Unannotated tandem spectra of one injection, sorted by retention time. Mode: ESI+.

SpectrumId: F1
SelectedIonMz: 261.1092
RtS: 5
x: [261.1096, 258.0973, 237.0031, 236.9340, 232.9895, 220.9359, 219.8523, 208.0370, 177.9430, 149.0093]
y: [100, 5, 11, 4, 4, 5, 7, 7, 5, 4]

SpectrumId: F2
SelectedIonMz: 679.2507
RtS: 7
x: [613.9098, 589.0010, 585.9414, 547.0181, 527.0731, 508.8641, 505.4259, 486.1044, 485.9230, 473.0548, 370.8589, 367.1353, 366.3906, 366.1410, 365.1387, 364.9460, 361.0322, 342.8059, 338.1070, 337.1068, 322.0399, 313.0201]
y: [4, 4, 7, 7, 4, 4, 5, 4, 5, 6, 6, 7, 5, 31, 100, 5, 5, 5, 13, 58, 6, 5]

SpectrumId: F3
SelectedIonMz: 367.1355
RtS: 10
x: [367.1410, 365.1877, 365.1360, 363.2928, 363.2224, 339.2099, 323.9174, 319.1559, 289.1112, 288.9486, 258.8664, 243.0847, 234.0829, 190.8664]
y: [13, 6, 100, 2, 2, 3, 3, 3, 3, 3, 5, 2, 3, 3]

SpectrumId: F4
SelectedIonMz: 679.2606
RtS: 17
x: [620.5248, 619.9496, 575.8951, 550.0027, 522.9496, 518.7857, 508.0648, 499.7637, 476.8979, 470.8111, 453.8584, 450.2076, 420.7841, 418.9916, 368.1403, 367.1550, 366.1357, 365.1363, 340.1055, 340.0464, 338.1006, 337.1042]
y: [7, 8, 5, 5, 5, 5, 6, 6, 5, 4, 10, 4, 6, 6, 5, 8, 15, 100, 4, 4, 8, 62]

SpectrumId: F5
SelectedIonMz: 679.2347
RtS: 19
x: [641.0396, 594.8660, 559.8102, 550.0253, 525.9587, 510.9030, 496.8150, 398.8344, 383.0682, 368.2222, 367.1477, 366.1354, 365.1360, 363.1107, 346.0701, 339.9843, 339.0828, 338.1084, 337.1035, 334.8391, 308.0555, 305.0699]
y: [5, 5, 5, 7, 6, 6, 5, 5, 6, 7, 13, 34, 100, 6, 5, 6, 5, 21, 87, 7, 6, 5]

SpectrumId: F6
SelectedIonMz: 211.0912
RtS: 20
x: [194.9501, 153.9773, 153.1317, 151.0466, 150.0575, 149.0558, 148.8877, 137.0558, 125.9851, 109.0975, 105.0296, 85.0983, 81.0658]
y: [4, 7, 7, 4, 14, 100, 6, 5, 6, 5, 55, 5, 6]

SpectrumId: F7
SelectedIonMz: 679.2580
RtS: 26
x: [658.6959, 645.0326, 640.9706, 545.5730, 541.9756, 538.3580, 526.9139, 498.6800, 492.9488, 432.8841, 418.2166, 389.8295, 387.0535, 379.3875, 366.1368, 366.0691, 365.1345, 339.1123, 338.1110, 337.1034, 335.1598, 255.0607]
y: [4, 4, 4, 4, 4, 7, 4, 4, 6, 7, 5, 4, 4, 6, 11, 6, 100, 4, 9, 31, 4, 6]

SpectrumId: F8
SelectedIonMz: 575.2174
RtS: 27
x: [518.0464, 517.4160, 410.9439, 373.0424, 368.8960, 367.1746, 366.1199, 365.1364, 339.1147, 338.1149, 338.0484, 337.1050, 337.0461, 336.0152, 321.0231, 314.8257, 309.8156, 261.1107, 229.1833, 211.0053, 205.9787, 200.0869]
y: [6, 5, 7, 6, 6, 5, 6, 100, 5, 11, 10, 69, 6, 5, 5, 5, 6, 22, 6, 7, 7, 6]

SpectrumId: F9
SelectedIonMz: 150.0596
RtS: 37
x: [150.0614, 105.0294]
y: [100, 73]

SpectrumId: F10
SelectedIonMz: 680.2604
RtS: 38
x: [658.4854, 634.4263, 612.0239, 586.7673, 569.8987, 564.9045, 544.1459, 524.3284, 515.3864, 510.0496, 492.8844, 463.8808, 369.9738, 366.1385, 365.1397, 338.1203, 337.1033, 336.0232, 333.1723, 293.0489, 254.1315, 233.0774]
y: [6, 5, 6, 4, 5, 6, 8, 5, 4, 4, 5, 5, 4, 18, 100, 12, 48, 7, 6, 4, 8, 5]

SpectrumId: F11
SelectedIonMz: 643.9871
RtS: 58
x: [640.9988, 546.0381, 507.8015, 495.9804, 469.0200, 422.8095, 405.0095, 399.0927, 332.1494, 322.9964, 302.9359, 285.0827, 284.9052]
y: [95, 68, 43, 43, 59, 51, 57, 100, 59, 59, 70, 95, 62]

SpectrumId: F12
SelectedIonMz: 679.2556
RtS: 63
x: [671.2030, 639.3530, 638.5969, 623.0204, 621.9547, 602.9669, 591.8616, 584.8769, 571.9948, 569.0678, 548.7794, 530.8887, 497.6755, 426.8220, 377.2566, 366.1802, 366.1427, 365.1328, 339.1133, 338.1064, 337.1022, 233.0693]
y: [5, 5, 4, 4, 4, 4, 6, 5, 6, 6, 4, 5, 7, 5, 6, 12, 23, 100, 5, 8, 24, 6]

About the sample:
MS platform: maXis
This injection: run type: blank
Title: DrugMetabolism
